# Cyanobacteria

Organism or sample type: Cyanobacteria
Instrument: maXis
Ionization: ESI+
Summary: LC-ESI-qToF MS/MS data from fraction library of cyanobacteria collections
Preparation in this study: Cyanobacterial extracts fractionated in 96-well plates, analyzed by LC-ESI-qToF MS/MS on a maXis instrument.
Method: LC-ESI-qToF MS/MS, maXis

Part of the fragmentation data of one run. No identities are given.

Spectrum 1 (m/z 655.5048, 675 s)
173.048 522
214.157 910
216.924 500
231.192 522
233.178 533
260.160 544
261.185 522
264.194 511
294.149 522
320.864 522
330.231 577
361.202 621
385.181 633
429.283 999
456.840 865
513.424 500
584.431 610
584.518 511
620.923 533
652.500 644
653.423 633
653.493 777

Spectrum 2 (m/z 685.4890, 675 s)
158.967 250
226.950 199
301.180 258
358.205 203
360.219 186
362.924 182
366.896 178
375.206 178
399.229 216
403.287 220
430.901 190
489.330 174
494.569 224
495.591 178
496.274 174
523.594 258
550.471 440
551.481 250
592.449 174
614.376 174
683.432 999
683.539 347

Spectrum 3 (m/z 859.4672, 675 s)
158.963 378
190.088 369
226.950 999
227.951 378
252.976 432
263.170 387
292.152 432
294.939 738
300.897 378
383.029 387
430.915 504
439.500 378
447.906 369
449.166 504
453.541 414
489.387 459
494.566 972
525.597 387
577.492 369
585.481 369
655.439 423
795.585 405

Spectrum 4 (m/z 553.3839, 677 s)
441.214 93
442.223 53
497.277 999
498.282 292
499.284 96
550.485 100
550.626 113
550.706 45
551.349 41
551.629 54

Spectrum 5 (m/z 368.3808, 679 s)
268.299 48
282.317 999
283.320 250
298.312 56
301.230 40
308.330 139
309.336 63
324.331 85
326.342 630
327.348 157
366.380 53

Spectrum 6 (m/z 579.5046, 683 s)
128.953 410
158.971 393
165.052 342
226.958 837
236.138 444
242.923 359
253.192 384
254.283 376
282.325 384
284.296 419
285.300 342
330.235 342
333.201 359
365.184 367
449.349 393
464.520 401
488.830 367
540.293 342
540.830 393
576.371 384
577.389 999
577.457 624

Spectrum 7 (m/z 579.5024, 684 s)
154.101 666
182.893 636
184.893 651
226.952 924
242.923 606
252.879 999
254.168 606
285.296 802
290.242 726
304.974 697
307.952 606
379.948 651
441.291 636
447.911 621
480.541 651
486.725 984
509.326 742
513.398 621
545.500 681
549.331 742
576.445 999
577.511 878

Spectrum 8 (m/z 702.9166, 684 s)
71.948 97
146.113 115
146.910 97
156.983 110
158.964 378
226.951 946
227.952 175
362.926 444
425.217 102
430.916 999
432.925 93
477.289 99
487.260 95
494.557 133
498.901 256
538.477 99
566.894 239
568.894 113
569.478 93
669.978 110
699.497 190
701.389 358

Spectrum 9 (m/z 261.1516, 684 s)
92.046 557
178.996 628
182.089 557
188.990 728
193.140 599
232.098 828
259.112 999
259.285 942

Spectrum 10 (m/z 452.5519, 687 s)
144.983 406
165.070 450
226.264 549
226.959 384
231.096 494
242.281 999
256.299 461
259.026 406
261.022 494
290.144 439
329.181 450
344.142 494
371.156 395
385.183 472
437.500 417
447.289 406
449.379 450
450.033 494
450.366 538

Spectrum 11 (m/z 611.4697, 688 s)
225.115 111
226.952 442
244.080 121
283.323 121
298.118 163
336.939 169
360.323 394
361.317 292
390.334 999
391.334 177
392.339 119
422.304 175
423.305 152
455.286 150
541.885 115
608.487 133
608.521 140
608.670 115
608.769 131
609.372 232
609.424 127
609.664 163

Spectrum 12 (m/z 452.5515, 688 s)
135.115 636
142.941 560
184.882 742
226.253 666
228.264 999
242.278 424
247.087 712
261.121 666
315.170 787
320.858 530
383.002 651
385.176 938
399.401 575
428.217 681
436.380 545
450.543 545

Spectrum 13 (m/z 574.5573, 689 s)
151.046 655
158.961 851
175.953 622
224.885 803
226.952 721
232.128 737
232.899 540
236.129 622
256.257 606
268.299 819
301.173 770
336.327 737
371.157 737
372.168 983
372.886 754
373.794 705
439.155 671
507.119 705
507.782 721
572.297 655
572.409 671
572.562 999

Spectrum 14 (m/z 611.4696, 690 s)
151.115 107
158.969 132
244.081 192
245.085 104
270.978 130
336.923 119
354.397 104
360.327 265
361.325 144
390.335 999
391.340 355
422.301 230
430.908 123
520.589 230
522.623 107
591.686 107
607.869 111
608.535 153
608.657 280
608.770 130
609.366 123
609.675 155

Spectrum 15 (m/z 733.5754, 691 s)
177.032 163
226.955 615
230.942 156
282.317 156
362.926 473
363.924 163
367.249 163
418.373 174
430.915 999
460.870 174
494.565 252
495.568 206
498.894 195
498.975 206
522.597 334
534.266 178
566.887 206
674.478 199
698.983 171
699.485 242
729.475 167
731.514 281

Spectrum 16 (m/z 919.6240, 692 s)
87.894 243
107.964 204
204.250 243
210.104 230
226.952 999
371.156 274
395.716 209
404.161 217
506.270 356
507.281 217
518.233 278
519.236 291
522.596 230
527.197 209
531.236 326
536.264 278
579.287 282
591.254 243
592.236 209
634.511 209
651.279 226
657.420 217

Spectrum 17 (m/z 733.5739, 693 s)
146.118 170
158.967 401
226.951 999
227.949 204
264.975 157
305.218 174
320.299 187
320.869 237
353.818 164
362.923 582
383.884 157
430.910 845
494.566 374
498.888 204
522.609 147
523.595 170
586.457 150
601.188 160
634.872 164
698.987 344
699.489 154
699.988 381

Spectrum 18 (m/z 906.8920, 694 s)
158.962 109
158.992 101
226.952 999
294.941 260
301.133 89
362.927 207
430.913 183
450.841 91
493.330 95
494.562 165
518.966 97
521.211 91
522.601 151
556.281 105
566.892 127
634.879 181
636.384 95
702.861 109
770.864 242
839.843 107
904.437 165
904.535 105

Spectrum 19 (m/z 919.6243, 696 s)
158.964 712
226.952 999
333.314 409
361.949 432
430.919 591
477.264 515
478.252 530
491.249 606
504.220 515
505.286 462
519.265 553
520.240 568
521.216 621
523.604 522
536.248 909
563.261 863
578.291 666
579.292 757
591.257 681
604.271 734
605.262 522
901.541 492

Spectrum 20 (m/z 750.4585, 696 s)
198.053 117
211.153 117
226.955 376
362.929 141
388.860 109
494.562 126
508.557 87
619.431 89
653.329 89
669.724 95
685.431 119
693.354 198
709.381 999
710.382 641
711.379 704
712.393 308
733.461 93
746.854 330
747.567 126
747.852 386
748.597 150
748.859 137

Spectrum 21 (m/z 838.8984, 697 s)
158.963 230
226.951 999
290.968 75
336.942 76
339.096 76
351.017 78
362.921 276
388.859 86
430.915 171
495.569 73
498.897 174
566.887 278
567.894 115
588.449 81
621.429 86
634.875 154
634.953 78
702.865 323
706.532 83
739.313 73
770.837 137
772.846 73

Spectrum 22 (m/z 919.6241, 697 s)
90.974 360
196.103 326
226.951 999
325.183 419
478.264 706
487.925 346
491.243 652
507.279 380
517.275 313
522.607 400
535.266 506
563.261 526
564.263 593
578.285 726
579.297 366
580.320 333
590.401 319
604.267 566
623.282 400
650.313 360
651.284 326
790.050 353

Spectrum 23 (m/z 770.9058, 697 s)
158.964 201
226.950 999
227.955 77
235.135 79
243.942 72
265.964 86
294.936 165
299.196 75
354.237 96
362.843 80
362.930 121
430.913 286
491.300 93
494.556 108
498.896 327
566.892 221
567.892 80
603.488 74
634.882 77
699.499 75
702.857 93
769.403 74

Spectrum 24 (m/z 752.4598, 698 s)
146.121 67
235.125 69
362.931 73
430.920 100
494.561 85
495.570 113
543.342 67
634.873 95
653.322 83
679.838 74
693.355 161
694.352 171
695.356 66
708.567 66
709.379 999
710.383 805
711.378 687
712.384 341
713.387 83
748.846 89
749.527 135
750.411 118

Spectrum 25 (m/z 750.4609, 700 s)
709.380 999
710.383 473
711.378 542
712.383 279
746.845 40
747.846 66

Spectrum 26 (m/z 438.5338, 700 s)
110.933 680
149.024 638
153.140 693
167.014 596
239.265 624
250.184 596
254.284 513
294.109 541
301.172 402
302.176 485
368.409 569
369.181 541
371.163 860
371.199 555
372.884 555
421.349 500
431.796 624
435.405 527
436.359 999

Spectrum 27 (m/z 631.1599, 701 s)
149.133 97
158.963 159
190.116 97
193.080 107
226.950 999
235.137 101
236.130 89
263.132 101
281.862 109
294.942 95
354.155 99
362.925 555
387.263 128
430.914 557
454.336 91
498.908 190
566.881 173
569.437 95
601.441 101
628.077 103
629.453 175
629.501 130

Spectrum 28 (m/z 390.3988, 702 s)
95.036 500
149.026 538
178.986 807
184.890 512
223.099 474
252.873 410
315.195 628
334.244 500
368.826 487
388.240 999
388.392 461

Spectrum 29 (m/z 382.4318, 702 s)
98.097 706
106.929 637
158.156 689
158.961 895
259.023 741
261.254 810
268.293 672
284.297 654
291.148 999
299.306 723
312.136 620
314.983 637
340.358 723

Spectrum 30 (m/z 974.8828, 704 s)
158.962 150
220.932 92
226.952 999
227.958 150
230.984 102
294.941 192
299.760 121
310.160 98
362.923 610
363.927 149
366.986 107
430.908 115
466.534 152
494.573 164
516.506 102
524.186 98
587.257 104
702.859 149
770.841 154
838.849 176
839.831 131
841.616 129

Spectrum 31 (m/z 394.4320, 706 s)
129.152 299
130.157 516
131.161 258
142.136 306
149.126 251
151.105 272
156.135 319
158.963 999
184.175 353
198.186 652
199.194 401
226.953 741
239.986 258
240.231 299
268.262 272
310.307 251
338.335 306
349.196 394
391.264 313
392.199 374
392.399 333
392.888 251

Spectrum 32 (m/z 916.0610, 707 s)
226.950 94
387.255 45
431.916 44
522.596 999
523.599 391
524.601 62
563.268 57
622.279 52
651.288 48
711.110 47
796.504 41
913.589 53
913.690 88

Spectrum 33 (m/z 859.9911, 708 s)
107.085 79
158.963 73
226.956 98
242.275 73
243.122 87
317.205 80
318.897 77
392.308 77
394.399 82
435.264 84
461.050 86
466.534 999
467.537 185
522.599 86
588.806 77
592.839 73
605.293 89
626.825 80
689.501 77
720.630 75
756.016 79
841.610 94

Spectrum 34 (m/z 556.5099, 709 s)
97.104 362
138.087 340
146.118 355
226.958 622
240.232 326
273.181 376
291.192 297
294.929 304
349.166 348
352.894 319
374.310 398
467.175 319
508.537 999
509.541 405
523.812 405
553.383 652
553.514 326
553.882 521
554.372 333
554.524 311
554.588 405
554.877 601

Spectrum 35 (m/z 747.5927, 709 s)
709.381 999
710.384 369
711.380 216

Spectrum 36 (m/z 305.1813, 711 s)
109.075 775
158.966 620
234.183 707
235.128 724
242.976 775
247.131 620
263.127 758
265.170 724
303.108 603
303.142 999
303.189 448

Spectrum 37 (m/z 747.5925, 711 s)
709.381 999
710.385 315
711.380 218

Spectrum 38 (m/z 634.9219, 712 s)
104.112 115
158.964 330
160.967 195
199.143 96
226.951 999
227.956 123
228.966 109
236.139 90
236.243 113
362.928 782
364.935 119
430.915 533
431.949 96
450.734 102
498.894 370
564.498 149
587.474 111
595.017 94
596.854 113
619.445 105
632.501 141
633.420 342

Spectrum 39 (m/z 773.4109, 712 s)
158.968 310
226.950 999
227.960 125
228.966 122
345.165 167
359.228 135
360.945 312
362.926 252
401.235 157
417.013 355
430.914 367
473.072 664
474.074 240
494.562 187
498.904 619
499.930 132
566.890 195
634.881 150
709.367 160
770.837 187
771.479 225
771.859 167

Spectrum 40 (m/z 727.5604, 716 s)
158.964 121
209.136 112
327.151 94
341.052 94
359.296 98
362.932 117
430.915 101
446.368 107
456.838 103
492.546 117
494.555 105
504.359 103
524.843 101
528.683 94
592.811 96
595.512 96
657.129 119
660.853 94
685.434 999
686.433 462
687.574 103
698.475 94

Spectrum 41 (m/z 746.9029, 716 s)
709.380 999
710.385 320
711.379 157

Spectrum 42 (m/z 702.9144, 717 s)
147.115 125
158.964 441
159.966 81
226.951 677
227.952 103
255.156 79
294.934 116
362.925 303
364.984 79
427.346 77
430.913 999
431.920 199
466.522 140
480.276 83
494.567 138
498.894 236
523.594 118
565.460 123
566.886 209
567.908 106
699.487 268
701.400 96

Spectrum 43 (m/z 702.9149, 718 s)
158.965 320
159.969 64
226.951 999
262.177 61
289.099 70
294.940 148
303.232 74
305.075 63
345.154 105
362.928 152
363.100 64
368.665 67
430.915 545
488.413 60
498.900 261
515.891 63
566.893 96
635.891 61
698.998 170
699.488 165
699.574 102
701.402 159

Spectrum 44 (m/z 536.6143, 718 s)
210.112 239
234.228 199
240.266 187
256.268 195
257.258 219
270.314 187
282.275 239
282.312 203
284.293 553
285.299 211
307.143 207
430.907 183
463.394 191
492.548 438
533.470 999
533.532 334
534.331 227
534.361 231
534.472 271
534.558 263
534.601 259
534.842 223

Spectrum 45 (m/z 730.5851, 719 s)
124.086 85
193.085 95
226.952 150
235.140 88
278.180 78
281.141 81
322.861 79
362.920 92
367.184 78
404.216 78
430.909 97
435.143 78
583.886 88
591.866 104
631.402 78
671.461 95
686.430 182
727.501 999
728.003 859
728.510 506
729.006 510
729.072 85

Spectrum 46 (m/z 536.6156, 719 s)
161.033 206
226.954 539
242.210 170
254.290 210
265.963 275
282.220 185
284.294 427
390.678 177
409.233 174
410.917 181
497.359 177
518.555 181
520.547 275
532.478 297
533.319 196
533.348 326
533.474 999
534.339 304
534.469 550
534.549 445
534.593 221
534.855 210

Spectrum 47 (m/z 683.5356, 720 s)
171.083 657
216.916 588
222.974 561
226.946 821
227.961 602
262.155 630
264.260 575
278.279 616
294.943 739
312.017 575
341.009 698
362.924 999
427.284 698
429.092 671
447.083 561
454.281 561
466.531 644
467.533 561
584.396 561
595.502 575
642.379 588
681.486 561

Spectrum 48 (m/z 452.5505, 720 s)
73.998 580
127.150 805
187.035 837
211.253 999
215.039 645
242.291 596
250.883 580
254.286 645
294.936 822
319.143 596
320.855 660
338.159 725
371.170 612
384.246 725
392.182 612
412.185 709
430.928 612
432.358 596
433.215 757
433.451 612
435.343 757
450.198 822

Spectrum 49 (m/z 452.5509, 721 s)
139.151 687
165.104 612
190.984 512
220.867 475
228.259 612
242.285 599
256.270 537
304.893 487
307.332 475
315.097 999
318.046 624
327.163 450
339.254 549
413.196 500
432.446 512
435.306 462
436.419 487
444.328 475
449.072 562
450.198 525
450.304 612
450.359 512

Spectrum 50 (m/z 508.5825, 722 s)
100.086 13
121.107 11
226.949 15
254.289 13
256.265 44
256.303 33
257.268 18
264.264 15
266.287 13
266.969 10
270.319 16
277.176 10
284.297 30
341.369 12
439.147 12
441.307 19
468.395 12
483.064 11
505.346 13
505.528 13
506.567 20
508.580 999

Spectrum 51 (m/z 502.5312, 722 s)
91.056 295
132.987 235
159.122 301
182.908 307
211.150 313
216.141 301
226.952 614
227.041 325
227.952 283
254.192 259
281.182 301
297.856 235
305.139 235
339.087 247
349.145 301
381.195 710
413.237 337
441.226 439
478.540 247
499.351 337
500.254 379
500.514 999

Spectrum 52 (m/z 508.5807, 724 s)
100.114 14
197.089 10
226.953 37
256.265 54
257.265 12
257.301 10
270.316 14
284.293 43
296.302 11
304.892 18
371.155 18
394.429 11
433.023 12
439.149 21
441.287 16
446.463 12
494.496 17
505.518 12
506.426 16
506.520 31
506.560 15
508.579 999

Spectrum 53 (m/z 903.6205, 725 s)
162.999 91
226.951 999
242.125 104
242.928 91
327.186 87
362.919 143
394.396 89
430.915 174
465.397 122
498.895 96
543.224 102
556.475 111
566.895 115
581.272 96
634.865 274
634.881 119
702.859 182
838.834 128
871.607 96
885.525 102
901.600 102
901.731 98

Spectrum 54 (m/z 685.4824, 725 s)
188.018 141
217.122 167
226.952 203
244.117 144
301.179 135
362.927 203
365.130 141
366.907 179
386.267 141
401.938 138
420.873 152
495.591 185
529.802 149
552.323 141
593.772 159
630.515 138
636.535 138
682.447 200
682.512 185
683.425 768
683.484 999
683.646 149

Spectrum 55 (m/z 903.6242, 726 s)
158.965 93
226.016 120
226.951 999
245.190 89
307.095 89
312.289 102
362.919 288
363.921 102
379.268 95
471.341 93
498.898 187
504.307 116
538.254 143
566.885 156
591.270 131
634.876 263
635.281 102
702.864 172
770.854 141
825.532 197
826.538 91
885.557 213

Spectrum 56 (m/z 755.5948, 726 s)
198.090 120
226.954 278
268.001 105
284.032 116
402.300 107
420.893 101
421.196 101
430.904 202
431.285 110
556.468 107
563.410 101
684.471 99
685.440 142
686.439 156
695.342 226
706.807 116
710.375 204
711.378 999
712.377 642
713.382 199
714.390 193
753.655 123

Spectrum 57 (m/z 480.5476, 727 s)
102.090 152
123.115 118
186.070 107
186.192 128
226.951 175
228.157 110
228.231 439
242.281 220
254.287 136
256.223 120
256.264 999
257.267 335
270.237 131
270.318 133
284.300 173
298.302 123
299.310 118
372.168 173
381.697 125
412.138 115
474.067 115
477.513 128

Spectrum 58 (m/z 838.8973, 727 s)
158.965 270
173.081 219
173.107 75
177.138 77
226.951 999
227.949 104
294.936 125
305.226 78
362.921 134
363.933 68
430.911 200
431.931 68
498.901 103
523.186 68
566.884 172
568.882 88
634.876 179
702.861 313
703.832 94
703.866 126
770.856 114
835.585 115

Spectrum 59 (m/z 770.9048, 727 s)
106.063 89
108.025 84
108.081 278
158.963 387
226.951 999
228.961 84
232.898 76
267.184 79
281.910 77
291.200 86
294.940 118
329.251 84
362.926 352
429.374 86
430.916 693
431.911 135
498.904 405
499.900 104
566.890 331
567.879 115
634.876 374
768.628 130

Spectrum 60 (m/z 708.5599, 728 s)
383.139 44
439.204 162
495.267 501
496.268 276
497.275 62
551.329 306
552.330 122
553.332 71
607.394 131
608.393 89
663.454 999
664.456 312
665.460 93
705.482 53

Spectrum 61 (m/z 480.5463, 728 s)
88.083 133
115.062 170
119.937 133
144.144 118
211.217 152
228.232 647
229.234 139
230.233 130
234.123 142
242.282 207
256.265 999
257.267 316
268.310 158
282.318 130
284.287 127
285.309 121
299.015 170
326.330 130
364.142 121
455.251 133
477.481 127
478.497 148

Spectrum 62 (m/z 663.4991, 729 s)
147.116 125
158.965 254
226.948 151
252.873 121
264.278 119
327.078 141
365.172 111
383.141 189
384.133 131
439.206 566
440.204 258
495.264 999
496.269 485
497.255 143
498.273 145
551.324 284
552.334 169
607.391 502
608.396 171
609.395 143
661.448 151
661.587 129

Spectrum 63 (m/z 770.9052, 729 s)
108.080 475
109.083 135
112.112 72
156.991 71
158.965 266
169.928 69
226.950 999
227.953 197
261.149 72
362.928 350
410.053 96
417.010 79
430.914 353
431.921 75
498.903 614
499.889 69
516.341 72
566.887 346
634.868 82
724.368 79
730.024 82
750.788 74
